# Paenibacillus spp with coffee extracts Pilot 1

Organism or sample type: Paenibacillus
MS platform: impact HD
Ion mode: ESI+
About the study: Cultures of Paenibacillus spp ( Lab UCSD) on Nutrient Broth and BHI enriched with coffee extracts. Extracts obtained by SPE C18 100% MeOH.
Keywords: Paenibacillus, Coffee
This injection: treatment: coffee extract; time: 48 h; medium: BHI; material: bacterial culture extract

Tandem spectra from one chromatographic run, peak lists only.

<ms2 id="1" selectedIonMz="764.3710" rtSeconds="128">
<mzs>70.026 127.057 129.073 147.086 155.055 167.057 185.070 196.039 213.067 217.114 218.117 226.136 244.112 244.148 245.112 245.152 259.058 277.071 278.074 310.128 314.159 374.131 391.226 475.198 488.283 489.285 493.208 521.203 521.267 578.289 610.318 682.357 700.367 701.371 746.356 764.370</mzs>
<intensities>5 6 6 5 6 5 5 17 7 41 6 11 7 81 10 10 14 38 5 6 10 4 6 5 40 12 8 11 6 5 5 9 39 19 7 100</intensities>
</ms2>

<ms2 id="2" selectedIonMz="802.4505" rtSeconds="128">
<mzs>84.044 147.049 181.110 183.126 233.110 244.112 245.115 261.108 281.183 299.195 396.253 407.185 504.242 505.245 531.327 559.322 560.325 603.313 802.450</mzs>
<intensities>5 6 3 3 6 100 13 9 5 11 4 7 33 9 5 20 7 4 74</intensities>
</ms2>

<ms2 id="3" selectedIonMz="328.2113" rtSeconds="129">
<mzs>70.026 72.042 86.060 110.039 119.019 120.050 129.073 132.073 136.047 169.109 183.126 197.106 211.087 215.119 229.136 230.138 231.149</mzs>
<intensities>56 9 10 7 3 3 4 3 15 37 10 6 3 5 100 9 4</intensities>
</ms2>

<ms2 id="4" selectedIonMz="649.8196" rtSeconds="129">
<mzs>70.026 183.126 195.091 217.099 218.101 221.084 235.101 244.111 285.088 314.158 315.161 349.152 363.169 374.162 388.160 388.662 389.162 413.153 436.688 437.190 479.234 493.233 493.734 541.760 573.312 647.277 647.320 649.819</mzs>
<intensities>3 4 4 39 4 5 6 3 10 100 19 5 7 4 18 9 3 11 4 3 4 11 7 3 7 6 5 12</intensities>
</ms2>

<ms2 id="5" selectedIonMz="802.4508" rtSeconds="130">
<mzs>84.044 147.049 181.110 183.126 233.110 244.112 245.115 261.107 281.183 299.195 396.253 407.185 504.242 505.245 531.327 559.322 560.325 603.313 802.449</mzs>
<intensities>5 6 3 3 6 100 13 9 5 11 4 7 32 9 5 19 6 4 69</intensities>
</ms2>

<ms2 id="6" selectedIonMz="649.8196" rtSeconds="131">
<mzs>183.127 195.092 217.099 218.102 221.084 235.101 244.112 285.087 296.147 314.159 315.162 349.152 363.168 374.161 388.160 388.663 389.163 413.154 436.688 479.237 479.737 493.233 493.734 541.762 573.313 647.276 647.328 649.818</mzs>
<intensities>4 4 40 5 5 6 3 10 3 100 17 5 8 3 18 8 3 12 5 6 3 11 6 3 7 6 4 12</intensities>
</ms2>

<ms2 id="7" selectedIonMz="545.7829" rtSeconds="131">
<mzs>70.026 86.060 110.039 127.057 129.072 136.047 155.055 156.057 163.013 169.109 171.052 185.070 195.065 203.081 204.085 242.096 244.112 260.108 261.111 268.114 311.170 318.154 320.116 331.150 366.683 367.184 368.195 395.196 402.222 416.219 432.232 436.246 444.731 456.238 465.252 545.781</mzs>
<intensities>18 4 5 43 10 4 59 8 5 8 6 4 8 100 10 25 6 61 10 4 11 5 5 5 18 11 7 4 7 4 4 4 5 5 4 10</intensities>
</ms2>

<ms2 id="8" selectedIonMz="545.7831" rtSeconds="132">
<mzs>70.026 86.060 127.057 129.073 155.055 156.057 163.014 169.109 171.052 185.069 195.065 203.082 204.085 233.113 242.096 243.090 244.112 260.108 261.110 311.170 318.155 320.116 331.151 352.685 366.683 367.185 368.194 395.195 402.222 402.722 416.220 436.247 444.731 456.241 465.251 545.782</mzs>
<intensities>18 4 45 10 62 6 4 10 6 5 6 100 11 5 26 4 6 61 9 10 5 5 5 4 20 10 7 5 7 4 5 4 5 5 6 10</intensities>
</ms2>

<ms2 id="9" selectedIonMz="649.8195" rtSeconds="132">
<mzs>183.126 195.091 217.099 218.102 221.084 235.101 285.088 314.159 315.161 349.152 363.168 388.161 388.662 389.162 391.165 413.153 436.690 479.235 479.738 493.233 493.734 541.761 573.313 647.277 649.818</mzs>
<intensities>4 4 39 5 5 6 11 100 17 4 8 19 9 3 3 11 5 5 3 11 7 4 7 6 12</intensities>
</ms2>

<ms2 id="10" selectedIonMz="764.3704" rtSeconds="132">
<mzs>70.026 127.057 129.073 147.086 155.055 167.057 185.069 196.039 213.067 217.113 218.116 226.136 244.112 244.148 245.112 245.151 259.059 277.071 278.072 310.127 314.159 374.130 391.226 475.197 488.282 489.285 493.208 521.203 521.267 578.292 610.319 682.356 700.368 701.370 746.360 764.372</mzs>
<intensities>4 6 5 5 9 4 4 15 6 40 6 13 7 77 9 10 14 43 5 7 14 6 6 5 39 12 10 11 6 5 5 8 41 18 7 100</intensities>
</ms2>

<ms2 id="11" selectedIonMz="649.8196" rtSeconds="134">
<mzs>70.026 183.126 195.091 217.098 218.102 221.084 235.101 285.087 314.159 315.162 349.152 363.168 374.163 388.161 388.662 389.162 391.164 413.153 436.689 479.235 493.233 493.734 541.761 573.313 647.277 648.284 649.819</mzs>
<intensities>3 3 4 39 5 4 6 11 100 18 4 8 3 18 8 3 3 11 5 5 10 6 4 7 6 3 12</intensities>
</ms2>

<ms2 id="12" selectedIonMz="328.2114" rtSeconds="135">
<mzs>70.026 72.042 86.060 110.039 136.047 169.109 183.126 197.107 229.136 230.139 231.149</mzs>
<intensities>49 8 6 4 5 27 8 5 100 10 3</intensities>
</ms2>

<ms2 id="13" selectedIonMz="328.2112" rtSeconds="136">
<mzs>70.026 72.042 86.060 98.026 110.039 129.073 169.109 183.126 197.106 229.136 230.139</mzs>
<intensities>50 9 5 3 6 4 21 8 3 100 9</intensities>
</ms2>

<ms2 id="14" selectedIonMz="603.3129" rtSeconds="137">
<mzs>70.026 130.021 136.047 147.049 169.109 197.107 227.084 233.110 244.112 245.115 261.107 360.182 407.185 504.242 603.313</mzs>
<intensities>5 3 10 18 14 19 6 8 100 14 6 4 9 5 17</intensities>
</ms2>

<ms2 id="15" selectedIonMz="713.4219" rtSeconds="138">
<mzs>70.026 115.055 129.073 148.034 198.103 226.100 227.103 242.133 261.129 339.192 340.195 371.183 389.195 469.225 486.252 487.255 488.257 553.296 566.364 585.323 711.374 713.421</mzs>
<intensities>5 5 9 5 13 88 11 3 5 32 6 7 7 11 100 26 4 7 3 5 5 71</intensities>
</ms2>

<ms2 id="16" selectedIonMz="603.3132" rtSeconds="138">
<mzs>70.026 130.021 136.047 147.049 169.109 197.107 227.084 233.110 244.112 245.115 261.107 360.182 407.185 504.241 603.313</mzs>
<intensities>5 3 10 18 15 19 6 8 100 15 6 5 9 5 17</intensities>
</ms2>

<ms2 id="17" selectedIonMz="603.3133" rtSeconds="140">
<mzs>70.026 130.020 136.047 147.049 169.109 197.107 227.084 233.110 244.112 245.114 261.107 360.181 407.185 504.240 603.312</mzs>
<intensities>5 3 10 18 14 19 6 8 100 15 6 5 8 5 16</intensities>
</ms2>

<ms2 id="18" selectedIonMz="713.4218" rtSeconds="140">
<mzs>70.026 115.055 127.057 129.073 148.034 155.055 171.052 183.126 197.107 198.102 226.100 227.102 242.132 244.112 256.112 261.128 268.114 286.162 339.192 340.194 353.208 371.184 389.195 426.192 456.240 457.242 469.224 486.252 487.254 488.256 553.296 554.299 566.364 585.322 711.369 713.420</mzs>
<intensities>8 6 4 11 6 7 6 5 4 15 96 12 4 4 5 5 7 7 35 7 3 7 7 4 13 3 11 100 26 4 47 16 3 5 19 69</intensities>
</ms2>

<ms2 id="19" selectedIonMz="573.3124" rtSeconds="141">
<mzs>70.026 110.039 112.055 116.039 120.050 127.057 129.073 155.056 157.083 169.084 171.052 197.082 214.109 217.112 226.100 235.100 245.111 263.123 266.109 286.089 302.137 314.158 331.150 363.168 413.222 414.225 417.194 428.207 430.249 441.219 459.231 476.257 477.260 556.286 557.288 573.313</mzs>
<intensities>8 3 8 3 8 5 4 14 9 19 4 17 4 16 5 3 9 4 3 3 4 6 8 3 11 3 3 11 4 4 7 12 4 18 7 100</intensities>
</ms2>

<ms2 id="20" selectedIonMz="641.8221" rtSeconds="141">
<mzs>70.026 110.039 129.073 155.056 166.036 169.073 183.126 195.091 217.099 218.102 230.132 235.101 244.113 266.109 269.091 300.178 314.159 315.162 363.168 380.163 380.664 391.164 397.158 398.161 414.226 428.280 428.691 471.237 485.235 485.737 573.313 627.310 631.276 638.351 639.350 641.821</mzs>
<intensities>5 5 16 5 4 5 5 4 46 6 5 11 6 5 21 15 100 20 14 15 7 5 18 4 4 4 5 6 10 6 9 4 5 5 6 10</intensities>
</ms2>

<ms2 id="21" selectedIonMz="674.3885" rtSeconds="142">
<mzs>70.026 84.044 116.040 127.057 129.073 136.047 147.049 155.055 171.052 181.111 182.107 183.126 197.108 200.119 233.110 234.113 244.112 245.113 261.107 262.110 268.149 271.198 279.119 281.183 282.168 299.195 300.198 376.178 377.182 396.252 475.250 504.242 531.327 559.322 560.324 674.388</mzs>
<intensities>9 14 11 5 18 10 5 7 7 8 6 14 9 7 86 14 38 5 100 17 5 8 24 18 5 36 6 63 14 6 9 5 7 21 8 73</intensities>
</ms2>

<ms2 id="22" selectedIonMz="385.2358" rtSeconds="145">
<mzs>70.026 86.060 127.057 128.060 143.090 155.055 156.058 169.109 171.089 215.119 216.122 226.136 255.118 272.145</mzs>
<intensities>20 9 46 4 4 43 4 9 4 100 12 3 4 21</intensities>
</ms2>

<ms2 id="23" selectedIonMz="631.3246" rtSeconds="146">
<mzs>70.026 129.073 130.021 147.049 222.104 227.087 229.136 240.117 244.112 245.114 255.093 272.120 337.176 369.183 387.194 391.189 484.251 518.236 614.297 631.324</mzs>
<intensities>3 6 3 18 3 8 7 8 100 14 5 6 3 9 8 10 4 5 4 39</intensities>
</ms2>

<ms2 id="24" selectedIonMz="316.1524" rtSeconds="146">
<mzs>70.026 104.020 112.055 129.073 141.075 157.082 183.101 195.055 200.129 213.067 227.095 229.136 255.093 272.120 273.123</mzs>
<intensities>16 4 10 6 4 5 15 6 18 17 9 6 11 100 12</intensities>
</ms2>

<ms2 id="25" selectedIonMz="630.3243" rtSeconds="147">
<mzs>129.073 130.020 147.049 222.104 227.084 240.117 244.112 245.114 337.176 369.183 387.194 391.189 484.250 630.324</mzs>
<intensities>6 3 18 4 7 8 100 16 3 9 8 10 4 23</intensities>
</ms2>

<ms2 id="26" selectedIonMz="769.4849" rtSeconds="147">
<mzs>155.055 169.109 215.119 216.122 268.150 272.145 273.148 339.228 385.236 386.239</mzs>
<intensities>6 3 100 12 4 29 4 4 49 12</intensities>
</ms2>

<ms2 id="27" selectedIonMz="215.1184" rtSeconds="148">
<mzs>70.026 77.001 86.060 91.019 93.035 103.021 104.024 110.039 112.055 120.050 121.054 140.023 166.100 167.034 175.095 185.048</mzs>
<intensities>71 6 4 6 7 45 6 12 7 100 8 5 3 4 11 11</intensities>
</ms2>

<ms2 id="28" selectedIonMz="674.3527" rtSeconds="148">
<mzs>70.026 147.050 227.084 233.110 244.112 245.115 261.108 268.150 407.185 504.242 505.244</mzs>
<intensities>3 13 4 15 100 13 8 5 5 15 5</intensities>
</ms2>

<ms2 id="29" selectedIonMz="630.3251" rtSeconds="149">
<mzs>70.026 120.050 129.073 130.021 147.049 222.104 227.084 240.116 244.112 245.114 337.176 369.183 387.195 391.189 484.251 630.324</mzs>
<intensities>4 3 8 3 19 3 7 8 100 17 3 9 8 10 3 20</intensities>
</ms2>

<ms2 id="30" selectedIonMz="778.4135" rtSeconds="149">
<mzs>127.057 155.056 183.126 187.085 212.083 244.112 250.138 268.114 297.179 325.140 325.174 357.167 358.170 394.237 395.240 422.233 423.236 454.224 455.228 456.231 493.236 511.248 512.251 535.285 592.308 593.310 778.413</mzs>
<intensities>12 22 4 12 3 4 5 8 2 9 5 23 4 11 3 12 3 80 20 4 3 36 10 4 10 3 100</intensities>
</ms2>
